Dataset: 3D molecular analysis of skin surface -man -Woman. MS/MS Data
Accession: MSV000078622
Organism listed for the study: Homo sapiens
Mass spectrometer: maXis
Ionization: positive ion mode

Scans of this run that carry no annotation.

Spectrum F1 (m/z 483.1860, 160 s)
137.0585 / 87
141.0872 / 40
175.1429 / 40
179.0699 / 47
184.0756 / 38
203.0808 / 39
208.0905 / 50
227.0040 / 41
239.1264 / 35
247.0995 / 41
271.0953 / 41
281.1096 / 43
283.1751 / 53
285.1104 / 82
299.7784 / 35
311.1849 / 46
315.1238 / 49
362.8946 / 48
387.2498 / 41
390.0427 / 37
468.4483 / 52
483.1801 / 100

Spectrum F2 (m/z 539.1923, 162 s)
131.0002 / 18
132.0956 / 13
151.0074 / 15
151.0441 / 16
160.9944 / 13
163.0764 / 13
181.0564 / 14
199.0602 / 17
206.9440 / 24
210.9390 / 13
225.1043 / 20
226.1055 / 18
321.9398 / 13
335.1393 / 14
347.0231 / 13
365.1991 / 17
404.0699 / 13
407.7411 / 13
423.2838 / 12
499.0051 / 15
514.9711 / 16
539.1896 / 100

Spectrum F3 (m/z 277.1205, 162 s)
120.0795 / 100
123.1217 / 34
131.0002 / 25
149.0256 / 42
151.0099 / 29
158.9960 / 27
159.0914 / 29
166.0852 / 52
186.0869 / 27
206.0633 / 31
215.1297 / 23
219.0553 / 31
219.1525 / 29
221.1128 / 30
229.0923 / 26
231.1081 / 31
233.0789 / 32
246.0091 / 27
257.2482 / 23
259.0737 / 23
259.2050 / 26
269.0287 / 25

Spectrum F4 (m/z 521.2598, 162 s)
95.0084 / 24
156.0740 / 21
209.0388 / 22
230.1446 / 23
248.0889 / 26
271.1182 / 22
307.1161 / 25
321.9291 / 17
330.1096 / 22
337.0508 / 24
424.0046 / 21
426.1338 / 26
429.1004 / 20
431.0707 / 26
435.7247 / 20
440.2303 / 21
460.1819 / 22
461.0787 / 20
464.9793 / 21
492.1691 / 30
518.9115 / 22
521.2577 / 100

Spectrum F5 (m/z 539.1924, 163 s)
107.9734 / 17
179.0564 / 20
181.0488 / 20
213.2484 / 20
260.0833 / 17
346.0820 / 17
347.1897 / 20
358.0323 / 20
386.2281 / 22
387.0654 / 21
391.1789 / 17
408.1234 / 21
456.3225 / 17
464.1726 / 19
480.5055 / 20
498.4937 / 17
506.9960 / 22
513.1751 / 25
516.7919 / 27
521.8387 / 17
537.2499 / 18
539.1880 / 100

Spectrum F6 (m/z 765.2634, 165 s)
120.0783 / 72
174.0595 / 70
205.0903 / 70
216.0587 / 77
220.1019 / 68
250.0874 / 100
296.1340 / 67
322.0360 / 67
322.1145 / 88
349.1092 / 77
431.1222 / 73
440.1507 / 70
472.1762 / 77
512.8822 / 75
539.1783 / 80
540.9097 / 73
545.9378 / 70
589.4368 / 78
593.1802 / 68
604.2065 / 70
675.5797 / 70
762.8232 / 72

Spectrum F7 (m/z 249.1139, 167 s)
116.0613 / 4
116.1020 / 5
129.0692 / 6
131.0518 / 5
141.0517 / 5
144.0594 / 6
149.0965 / 4
160.0289 / 4
161.0936 / 7
164.1071 / 5
169.1127 / 5
173.0557 / 11
187.0747 / 13
188.0627 / 5
189.0904 / 5
191.1175 / 5
204.0781 / 7
219.0818 / 5
221.1128 / 4
222.0873 / 5
233.0151 / 5
249.1126 / 100

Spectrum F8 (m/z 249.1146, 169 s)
118.0418 / 15
132.0224 / 15
132.0567 / 13
133.0675 / 13
144.0570 / 13
152.0040 / 10
159.0789 / 12
175.9893 / 14
179.0726 / 12
187.0980 / 13
188.0491 / 11
191.1231 / 12
193.0369 / 17
203.0670 / 11
205.9291 / 10
209.9489 / 13
215.0481 / 13
219.1038 / 11
221.1187 / 11
229.0382 / 12
234.0977 / 14
249.1120 / 100

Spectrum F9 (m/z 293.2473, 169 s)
97.1010 / 28
100.1042 / 27
130.0862 / 30
141.1534 / 29
142.1196 / 27
160.1319 / 96
193.0231 / 24
207.0156 / 26
220.1788 / 24
227.9644 / 27
235.1737 / 34
238.0906 / 31
247.1168 / 28
248.9359 / 28
251.1635 / 25
259.0577 / 33
270.9807 / 28
273.2126 / 51
274.2188 / 28
291.1290 / 32
291.2256 / 76
293.2451 / 100

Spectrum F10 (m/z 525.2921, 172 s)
120.0827 / 15
141.0683 / 15
190.1176 / 14
219.0965 / 13
220.1552 / 15
240.1675 / 14
243.0594 / 14
250.9333 / 13
253.3092 / 15
307.1475 / 13
343.1678 / 13
345.9823 / 15
351.0267 / 11
395.4726 / 15
431.9987 / 16
441.0866 / 15
450.0453 / 12
457.7351 / 12
474.7787 / 13
511.1716 / 12
521.7891 / 16
525.2883 / 100

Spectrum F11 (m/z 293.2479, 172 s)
100.0444 / 25
104.9983 / 31
140.1033 / 35
142.1243 / 29
149.0941 / 28
155.1011 / 51
160.1331 / 100
161.0550 / 31
162.1376 / 31
176.0552 / 27
203.0751 / 27
206.2604 / 36
229.1375 / 31
233.1032 / 59
248.1077 / 35
248.8008 / 30
274.1968 / 33
277.1437 / 26
291.1211 / 34
291.1403 / 35
291.1901 / 37
293.2471 / 32

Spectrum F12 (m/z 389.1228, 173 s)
149.0227 / 100
161.1409 / 14
167.0334 / 40
179.0646 / 14
187.0708 / 17
217.0779 / 14
231.0935 / 13
277.0046 / 15
279.1780 / 15
297.1110 / 18
311.1604 / 18
327.0259 / 17
328.0378 / 13
329.1018 / 14
338.2208 / 20
340.1484 / 13
343.1009 / 20
357.0996 / 14
371.2242 / 17
387.1402 / 14
387.2247 / 26
389.1189 / 90

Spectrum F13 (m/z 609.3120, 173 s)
145.8129 / 20
192.8905 / 16
267.1684 / 14
281.0730 / 17
282.1047 / 13
299.0864 / 18
337.1677 / 13
369.0842 / 16
449.7036 / 14
459.1113 / 15
489.5154 / 13
499.5287 / 15
531.0476 / 14
543.8018 / 15
552.1719 / 13
601.9424 / 15
605.9913 / 17
606.2950 / 14
606.8734 / 23
607.2294 / 23
607.6187 / 19
609.3074 / 100

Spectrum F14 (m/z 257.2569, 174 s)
101.0581 / 70
109.0992 / 57
117.1141 / 94
127.0719 / 61
138.9587 / 54
160.1422 / 54
163.1476 / 57
195.9590 / 46
196.1262 / 70
199.0995 / 100
210.0470 / 57
211.1182 / 56
212.0792 / 94
213.1295 / 50
214.0833 / 85
215.0481 / 80
217.1219 / 78
219.1997 / 67
223.0462 / 81
225.1449 / 63
255.2734 / 74
257.2534 / 96

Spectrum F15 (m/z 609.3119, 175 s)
100.0365 / 45
123.0422 / 40
216.0969 / 48
220.0342 / 40
224.9999 / 41
239.0957 / 43
338.9238 / 52
351.1834 / 35
357.1448 / 38
385.1461 / 35
426.1380 / 38
473.1847 / 40
513.6987 / 52
517.0911 / 47
518.2637 / 38
529.6226 / 37
548.0744 / 37
565.0765 / 41
583.2077 / 40
605.2814 / 35
607.2373 / 65
609.3168 / 100

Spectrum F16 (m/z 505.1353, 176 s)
140.9880 / 3
181.0404 / 3
222.0903 / 3
239.1265 / 3
313.2206 / 3
315.0934 / 4
323.2264 / 3
326.0911 / 3
340.0310 / 3
367.7933 / 3
376.2557 / 3
413.2773 / 4
414.2770 / 3
415.1199 / 3
415.2780 / 7
418.1253 / 3
458.5615 / 3
462.3530 / 3
473.2496 / 3
479.4337 / 3
502.1164 / 3
505.1332 / 100

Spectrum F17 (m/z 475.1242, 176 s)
102.0667 / 32
104.0240 / 30
147.0409 / 27
164.9188 / 21
175.9972 / 26
181.0565 / 32
185.1084 / 22
213.1092 / 30
213.1585 / 22
265.1396 / 20
282.1515 / 24
297.1438 / 23
297.1762 / 20
298.1495 / 37
301.0856 / 20
367.1601 / 21
375.4147 / 20
381.1345 / 21
412.1010 / 20
413.2624 / 100
413.3380 / 29
473.2669 / 21

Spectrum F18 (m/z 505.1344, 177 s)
137.0956 / 7
167.0723 / 6
177.0891 / 6
185.1247 / 6
191.1475 / 19
196.0705 / 7
198.0369 / 7
209.1572 / 9
248.9830 / 7
267.0905 / 8
300.9407 / 7
316.0407 / 6
342.0668 / 6
398.4263 / 6
413.2558 / 10
420.5089 / 9
443.1776 / 21
444.1804 / 7
457.2161 / 6
498.0135 / 7
498.7375 / 8
505.1302 / 100

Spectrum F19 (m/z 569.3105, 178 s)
180.8905 / 35
203.0298 / 48
210.1134 / 31
219.0643 / 35
219.0961 / 45
237.1093 / 31
250.1241 / 40
272.0956 / 35
309.0021 / 33
311.0482 / 31
359.9140 / 31
397.7157 / 37
474.0465 / 42
477.5665 / 40
478.4713 / 39
515.0797 / 38
523.4861 / 32
526.5060 / 71
531.9974 / 32
542.7631 / 32
550.3454 / 33
569.3116 / 100

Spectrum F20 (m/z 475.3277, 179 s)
137.0606 / 8
207.0643 / 9
213.1149 / 8
213.1585 / 8
227.0580 / 8
235.1706 / 8
258.0787 / 11
274.7968 / 14
295.1900 / 11
311.1007 / 16
313.1447 / 10
313.2769 / 8
318.2020 / 8
326.1521 / 10
346.6897 / 10
360.2802 / 8
361.1078 / 11
384.9938 / 8
413.2585 / 21
414.2648 / 12
417.9177 / 8
475.3211 / 100

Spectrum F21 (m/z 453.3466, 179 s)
100.1121 / 19
139.0924 / 25
151.0368 / 20
183.1562 / 18
212.0676 / 17
274.7968 / 19
279.1414 / 17
280.9895 / 17
326.0119 / 19
333.1280 / 17
359.2197 / 17
370.2357 / 15
394.2194 / 22
406.0723 / 22
413.2642 / 31
419.2285 / 26
421.2477 / 16
433.2321 / 17
435.3261 / 19
451.2032 / 19
451.2290 / 19
453.3428 / 100

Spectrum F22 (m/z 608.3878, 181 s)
119.1144 / 41
181.0484 / 38
205.0820 / 26
217.0896 / 26
263.1572 / 26
267.1619 / 29
295.1012 / 31
302.1465 / 30
346.8787 / 32
367.1372 / 34
387.2068 / 30
390.1057 / 32
439.1290 / 28
459.2904 / 31
546.1196 / 26
582.2038 / 28
589.2442 / 33
589.4664 / 32
591.3638 / 30
600.6348 / 28
605.6534 / 38
608.3864 / 100

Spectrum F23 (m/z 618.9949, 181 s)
171.0773 / 54
205.1190 / 34
243.1246 / 33
352.1573 / 37
373.1666 / 37
385.1891 / 48
388.2451 / 39
399.2766 / 36
407.2400 / 37
413.0670 / 34
426.2284 / 37
429.0799 / 40
433.2322 / 41
496.2521 / 53
503.1731 / 34
526.0203 / 41
526.5133 / 40
613.8440 / 38
615.3387 / 37
616.0496 / 36
616.9551 / 36
618.9922 / 100

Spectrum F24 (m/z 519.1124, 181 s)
172.0729 / 27
183.1158 / 26
205.0193 / 29
218.9935 / 27
268.1646 / 32
290.8881 / 26
328.1099 / 24
345.1058 / 23
351.1573 / 28
415.2698 / 23
416.0974 / 33
427.7579 / 29
461.3139 / 27
472.1421 / 31
489.4890 / 28
491.0707 / 30
491.2559 / 32
513.6987 / 33
517.0911 / 38
517.2962 / 69
517.4849 / 30
519.1069 / 100

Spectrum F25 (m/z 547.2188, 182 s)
149.1185 / 11
151.0442 / 12
167.0697 / 8
228.1418 / 12
246.9715 / 10
272.0989 / 8
321.1443 / 10
346.6972 / 11
353.1738 / 9
367.7324 / 9
418.1864 / 9
419.1351 / 10
422.9853 / 9
508.9700 / 9
517.3085 / 8
517.4986 / 10
526.5173 / 11
527.0084 / 12
538.8992 / 12
542.8048 / 10
545.1985 / 8
547.2133 / 100

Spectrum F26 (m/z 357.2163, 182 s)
102.0849 / 11
115.0347 / 20
137.0537 / 10
146.0558 / 10
197.0748 / 10
202.1065 / 22
216.1232 / 15
217.1263 / 10
237.0204 / 10
247.1028 / 12
250.1556 / 31
251.1573 / 15
272.0693 / 11
282.0981 / 12
284.1829 / 10
324.2262 / 10
338.1844 / 12
347.1679 / 11
349.1862 / 12
349.6787 / 11
355.2784 / 19
357.2167 / 100

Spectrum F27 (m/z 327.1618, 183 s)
117.0947 / 29
137.0583 / 28
142.0745 / 25
145.0762 / 23
155.1060 / 25
175.0165 / 25
200.0608 / 22
214.0396 / 20
267.1684 / 22
267.2809 / 30
268.0733 / 26
272.7128 / 27
282.0930 / 28
285.2764 / 100
287.2748 / 21
291.1120 / 25
291.1629 / 22
295.1368 / 52
299.8955 / 22
303.2888 / 21
325.1608 / 22
325.2056 / 32

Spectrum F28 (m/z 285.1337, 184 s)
95.0821 / 8
98.9726 / 6
103.0399 / 6
103.0844 / 7
110.0322 / 6
121.0331 / 6
131.0024 / 6
135.0784 / 7
139.1135 / 7
141.0682 / 5
145.0641 / 5
148.9847 / 8
172.0885 / 6
192.7936 / 8
194.0001 / 7
209.1193 / 7
219.0611 / 6
224.9729 / 8
226.9409 / 6
244.9958 / 7
265.2496 / 6
285.1301 / 100

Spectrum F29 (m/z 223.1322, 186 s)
131.0033 / 28
137.0443 / 27
141.0683 / 18
149.0212 / 25
150.0943 / 35
150.9903 / 26
171.1163 / 20
181.1233 / 32
182.0618 / 23
182.9543 / 17
187.2423 / 13
200.9906 / 30
205.0477 / 28
205.0790 / 44
206.1404 / 27
223.1303 / 100

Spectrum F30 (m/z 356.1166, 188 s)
123.1172 / 18
159.0820 / 19
167.0721 / 19
183.1373 / 20
193.0479 / 19
201.0668 / 20
201.0866 / 18
209.1165 / 16
235.1034 / 21
242.9973 / 20
275.0574 / 17
278.0786 / 18
280.0663 / 17
310.0859 / 100
318.0742 / 18
323.1977 / 16
331.1081 / 24
339.1178 / 16
340.2105 / 20
340.7099 / 24
353.2034 / 17
354.0762 / 19

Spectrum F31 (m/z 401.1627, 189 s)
167.0689 / 56
173.0584 / 40
204.0745 / 38
217.0861 / 91
218.0964 / 40
238.0631 / 39
247.0934 / 37
281.0930 / 36
290.1013 / 40
299.0899 / 43
300.0714 / 36
310.0894 / 43
321.0801 / 41
323.1370 / 48
325.1073 / 56
330.1061 / 54
346.0528 / 36
351.1126 / 39
371.1346 / 42
383.1484 / 100
383.2156 / 44
401.1610 / 80

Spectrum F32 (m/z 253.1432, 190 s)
130.9979 / 20
141.0305 / 16
166.1271 / 18
177.0520 / 19
187.8582 / 19
194.0027 / 14
195.0965 / 14
199.0771 / 13
209.0993 / 18
219.2292 / 20
221.0478 / 11
235.2073 / 16
237.1582 / 16
237.7469 / 13
251.1267 / 17
253.1414 / 100

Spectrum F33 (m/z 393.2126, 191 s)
102.0688 / 29
149.0210 / 100
150.0208 / 26
154.0646 / 30
167.0414 / 31
168.0381 / 24
211.0938 / 33
213.0307 / 22
272.1579 / 24
279.1595 / 37
291.0536 / 30
321.1656 / 29
325.2328 / 24
329.2029 / 32
331.1715 / 24
335.1066 / 23
357.2275 / 29
366.6570 / 23
375.1709 / 23
382.2209 / 33
391.2856 / 28
393.2068 / 40

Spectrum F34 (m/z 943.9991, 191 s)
105.0453 / 40
161.0601 / 38
207.0586 / 32
293.8685 / 28
303.0638 / 30
363.1753 / 32
367.2115 / 34
371.1399 / 42
473.0722 / 29
546.1895 / 28
604.1967 / 39
624.2106 / 42
699.2275 / 28
724.0256 / 29
745.2796 / 32
763.1592 / 28
830.2484 / 42
852.2012 / 31
853.1193 / 28
907.9770 / 28
935.1704 / 35
943.9977 / 100

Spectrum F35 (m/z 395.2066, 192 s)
123.0069 / 14
136.8650 / 12
151.0759 / 10
179.0379 / 10
188.0464 / 10
193.0839 / 10
196.1233 / 9
214.8147 / 9
216.1173 / 9
235.0668 / 12
235.1279 / 9
245.0675 / 10
249.1180 / 13
253.1383 / 10
262.1510 / 15
305.1352 / 15
337.1275 / 13
351.1870 / 12
359.2686 / 10
361.1493 / 9
393.1862 / 19
395.2033 / 100

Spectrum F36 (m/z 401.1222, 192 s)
167.0696 / 19
172.9955 / 16
182.8843 / 20
192.0926 / 19
211.0922 / 36
217.0820 / 27
268.1319 / 26
270.0218 / 18
284.0665 / 19
291.0984 / 23
295.2002 / 16
310.0872 / 18
315.0826 / 19
315.1321 / 22
326.1269 / 22
340.2327 / 16
353.1025 / 18
356.1188 / 31
384.0495 / 20
385.1538 / 21
393.2480 / 23
401.1204 / 100

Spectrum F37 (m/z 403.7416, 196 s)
133.0808 / 53
171.1345 / 49
188.9041 / 50
195.0102 / 47
219.1259 / 52
243.1462 / 45
245.1391 / 56
246.1214 / 55
246.2557 / 44
283.2721 / 51
288.0476 / 65
302.0737 / 44
308.9005 / 58
322.0290 / 47
323.1440 / 44
359.1516 / 62
384.2405 / 51
384.3364 / 59
387.1048 / 51
395.2280 / 100
395.7286 / 63
396.2334 / 64

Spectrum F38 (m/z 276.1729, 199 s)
110.9756 / 34
118.9754 / 33
120.9981 / 27
134.0950 / 45
150.1212 / 32
163.1425 / 27
181.1287 / 31
208.1394 / 35
211.9894 / 32
222.1229 / 30
231.9594 / 39
232.1809 / 100
233.1124 / 24
233.1828 / 58
234.1891 / 24
239.1234 / 27
241.1556 / 31
250.0988 / 32
258.0828 / 47
261.0247 / 29
262.0512 / 25
276.1740 / 26

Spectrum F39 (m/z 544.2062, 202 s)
108.0190 / 27
153.0511 / 29
154.8360 / 28
161.0979 / 28
178.8915 / 30
181.0478 / 100
182.0562 / 27
185.0758 / 35
217.1071 / 29
227.0879 / 30
283.1985 / 29
317.0848 / 29
343.1035 / 28
385.1967 / 34
388.2527 / 29
423.9062 / 28
486.9037 / 28
498.4900 / 37
505.0448 / 38
523.1717 / 32
526.5066 / 33
542.4706 / 33

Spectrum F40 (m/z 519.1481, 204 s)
109.0285 / 29
127.0494 / 30
184.9459 / 28
221.0891 / 29
254.0000 / 25
299.9230 / 36
309.1278 / 29
320.0610 / 31
320.2319 / 36
323.0510 / 29
325.2004 / 32
326.0370 / 28
333.2078 / 29
335.1975 / 27
341.1435 / 31
358.1192 / 33
387.1361 / 27
418.0478 / 30
457.1690 / 39
482.3307 / 32
498.4884 / 29
519.1496 / 100

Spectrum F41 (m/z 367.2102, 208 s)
131.0047 / 23
167.1390 / 19
183.0646 / 23
183.1077 / 29
195.1048 / 19
218.1227 / 21
233.1032 / 19
245.0550 / 21
251.1284 / 34
284.8819 / 25
288.0847 / 25
303.1086 / 24
308.1700 / 25
309.1595 / 38
309.2223 / 27
330.0156 / 23
339.2131 / 25
345.8121 / 20
348.3291 / 27
352.3663 / 21
365.1908 / 38
367.2089 / 100

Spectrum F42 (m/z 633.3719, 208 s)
140.0798 / 70
158.0265 / 79
264.1878 / 79
267.1000 / 74
283.0847 / 75
308.0862 / 67
349.1689 / 70
351.1348 / 65
360.0610 / 82
379.2061 / 65
387.1421 / 77
395.2233 / 79
424.0168 / 77
472.0079 / 67
539.2176 / 75
588.2493 / 77
589.8478 / 95
592.9156 / 82
594.6466 / 79
613.3778 / 100
617.1265 / 79
630.8582 / 70

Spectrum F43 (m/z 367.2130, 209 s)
93.0499 / 10
171.9970 / 13
199.0403 / 12
205.1301 / 10
234.1188 / 10
241.0655 / 11
251.1244 / 16
252.1368 / 12
272.0032 / 13
275.1297 / 9
291.1512 / 10
307.0112 / 11
307.2169 / 10
309.1670 / 15
318.8338 / 10
331.0463 / 12
335.7220 / 10
350.1024 / 11
365.1404 / 19
365.1905 / 20
365.2634 / 10
367.2075 / 100

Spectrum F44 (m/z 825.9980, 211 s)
134.9997 / 63
272.1067 / 60
281.1060 / 56
312.8541 / 50
377.3405 / 52
410.2365 / 68
441.3036 / 56
458.9530 / 56
628.8067 / 52
630.2495 / 55
641.1661 / 49
664.0289 / 50
669.7223 / 66
695.9421 / 61
711.5770 / 50
717.9286 / 57
723.2432 / 61
761.0819 / 100
784.6294 / 54
796.5910 / 49
823.2768 / 61
824.4153 / 62

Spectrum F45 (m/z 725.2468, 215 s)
130.0543 / 82
133.0899 / 65
145.0928 / 80
149.0623 / 68
159.9230 / 72
207.1757 / 85
272.1313 / 100
285.1538 / 63
300.1468 / 78
324.1711 / 62
365.2215 / 62
442.1190 / 74
549.6819 / 82
635.5555 / 63
683.7028 / 74
696.8661 / 88
700.1530 / 77
708.5494 / 68
711.2107 / 77
721.3981 / 83
722.2161 / 68
722.4246 / 86

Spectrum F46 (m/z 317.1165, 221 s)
108.0500 / 48
121.1053 / 34
135.0043 / 41
151.0978 / 44
153.1618 / 5
156.1062 / 21
182.9918 / 39
201.0103 / 45
203.0664 / 35
246.0308 / 39
249.0815 / 37
259.2433 / 37
268.0796 / 60
281.1561 / 36
300.1297 / 43
303.2817 / 36
304.1000 / 11
309.2501 / 31
315.1707 / 61
315.1954 / 23
315.2272 / 100
315.2555 / 42

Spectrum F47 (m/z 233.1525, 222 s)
95.0917 / 47
105.0431 / 44
108.0437 / 39
128.1078 / 40
135.0412 / 35
141.0043 / 44
141.0941 / 37
145.0664 / 34
147.0793 / 40
153.0903 / 35
158.0839 / 45
171.0874 / 48
174.0621 / 41
191.1173 / 37
192.9841 / 38
193.9955 / 44
200.1028 / 48
206.9581 / 34
217.1978 / 44
223.0399 / 44
231.0839 / 46
233.1546 / 100

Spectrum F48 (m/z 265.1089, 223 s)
83.9297 / 25
118.9080 / 30
129.0668 / 32
147.0479 / 44
156.0564 / 25
157.0273 / 27
167.0668 / 36
173.0685 / 27
173.1287 / 33
177.9929 / 28
189.0899 / 34
190.0652 / 32
191.0705 / 37
203.0691 / 35
205.0857 / 73
206.1201 / 26
217.0881 / 100
218.0931 / 31
231.1476 / 30
238.0166 / 29
244.9955 / 35
259.0797 / 47

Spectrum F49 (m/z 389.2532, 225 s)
113.1324 / 8
127.8490 / 8
138.0196 / 11
167.0355 / 9
167.0720 / 9
169.1023 / 9
196.2402 / 8
205.0760 / 13
205.1017 / 8
210.0843 / 10
217.0864 / 11
251.1191 / 9
276.0778 / 10
280.0961 / 10
301.2130 / 10
311.2092 / 8
324.0279 / 8
350.0950 / 8
350.9891 / 10
351.0898 / 10
370.1221 / 9
389.2515 / 100

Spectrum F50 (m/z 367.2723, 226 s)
79.9014 / 17
115.0730 / 22
117.0922 / 100
147.0891 / 19
165.0957 / 27
175.1312 / 47
176.1398 / 24
234.1827 / 22
246.0496 / 18
250.0515 / 26
251.1886 / 23
251.2202 / 27
285.2783 / 24
307.1473 / 22
313.2697 / 22
345.1167 / 22
347.0230 / 19
349.1167 / 21
359.2195 / 19
365.1400 / 18
365.1940 / 53
367.2722 / 54

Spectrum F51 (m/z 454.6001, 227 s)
115.0709 / 93
180.0777 / 87
198.0339 / 84
198.1319 / 75
225.1161 / 96
237.1503 / 75
271.1148 / 80
273.0414 / 73
336.0359 / 71
337.1237 / 80
338.1840 / 77
358.1507 / 79
378.2457 / 82
393.9347 / 75
396.0069 / 100
401.2668 / 87
406.2132 / 87
409.1332 / 93
409.2177 / 91
413.2690 / 77
417.2751 / 73
452.2979 / 82

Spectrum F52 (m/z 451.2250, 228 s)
115.0025 / 25
166.0961 / 35
173.0424 / 57
185.0783 / 34
205.0788 / 28
210.9445 / 34
227.0697 / 35
228.0933 / 37
229.0724 / 26
243.1056 / 30
259.0798 / 30
295.1793 / 25
301.1473 / 26
315.2130 / 35
319.0007 / 27
328.1058 / 31
355.1690 / 42
405.2148 / 100
406.2245 / 34
413.2715 / 27
418.1165 / 43
436.2519 / 27

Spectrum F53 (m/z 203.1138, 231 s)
115.9774 / 15
130.9565 / 13
132.0220 / 18
135.0572 / 13
142.9934 / 20
159.0482 / 22
177.0568 / 21
179.9758 / 14
182.9645 / 18
183.1422 / 14
185.1213 / 17
187.1900 / 7
190.0594 / 12
197.0350 / 13
200.9760 / 15
201.0703 / 53
201.1650 / 13
203.1125 / 100

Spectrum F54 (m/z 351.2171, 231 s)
147.1201 / 13
211.1292 / 9
231.0867 / 8
241.2133 / 20
250.1484 / 11
256.1030 / 4
265.1323 / 8
289.1183 / 12
290.0901 / 14
291.1383 / 13
292.1884 / 10
301.1261 / 10
302.0764 / 9
302.1939 / 13
315.2301 / 12
326.7263 / 9
331.1941 / 10
334.2101 / 15
345.6594 / 7
349.1921 / 13
351.2159 / 100

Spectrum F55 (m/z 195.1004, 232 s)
106.0220 / 11
131.0043 / 15
135.0040 / 22
140.9497 / 12
154.9619 / 16
164.0429 / 10
174.9844 / 18
177.0064 / 26
177.1123 / 15
177.1309 / 17
183.1421 / 5
192.9893 / 22
193.0888 / 18
193.2271 / 15
195.0964 / 100

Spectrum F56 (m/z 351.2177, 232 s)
135.0040 / 8
156.1705 / 8
192.8401 / 11
206.1198 / 10
211.0973 / 10
211.1291 / 9
225.0797 / 6
228.2010 / 8
255.1295 / 7
257.2410 / 8
261.7251 / 9
269.1453 / 8
294.1609 / 10
309.1724 / 13
312.1745 / 9
313.0717 / 9
318.2826 / 9
333.1668 / 10
349.1676 / 27
349.2016 / 25
349.2794 / 10
351.2137 / 100

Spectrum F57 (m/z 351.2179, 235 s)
105.0733 / 13
133.0917 / 9
149.0060 / 10
203.9485 / 16
218.1689 / 9
227.1799 / 10
250.9953 / 9
282.7488 / 2
282.9998 / 11
285.2806 / 11
287.0814 / 10
291.1888 / 4
312.3113 / 8
349.1600 / 8
349.1892 / 14
349.2269 / 12
351.2141 / 100

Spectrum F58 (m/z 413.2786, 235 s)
133.0320 / 70
148.9768 / 44
210.1239 / 59
221.1148 / 44
237.1633 / 62
243.1421 / 71
257.1099 / 58
297.1989 / 44
333.1011 / 56
335.0978 / 46
357.1357 / 44
359.2105 / 47
365.7263 / 46
379.2589 / 48
393.2169 / 52
395.2494 / 46
397.2259 / 49
404.3282 / 54
411.2070 / 76
411.2657 / 100
411.2998 / 53
411.3460 / 87

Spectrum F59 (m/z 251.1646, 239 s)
109.0634 / 11
131.0042 / 8
137.9163 / 8
149.0959 / 10
155.1426 / 8
176.0123 / 8
176.0888 / 10
189.0921 / 21
189.1605 / 9
193.1633 / 12
193.9717 / 9
203.0714 / 10
222.9709 / 9
226.1435 / 10
233.1539 / 9
234.0298 / 7
235.1665 / 8
237.0683 / 7
241.8532 / 10
249.1075 / 8
249.1477 / 10
251.1652 / 100

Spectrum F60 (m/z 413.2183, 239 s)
107.9669 / 51
131.0839 / 57
133.1009 / 73
141.0866 / 49
142.0526 / 53
144.0636 / 72
153.0726 / 54
159.0556 / 62
264.9441 / 73
295.2605 / 57
301.1360 / 46
315.1025 / 58
323.2286 / 50
331.1575 / 45
350.0678 / 78
351.1744 / 50
353.2613 / 54
357.2071 / 62
378.1708 / 58
411.3038 / 53
411.3563 / 100
413.2125 / 100
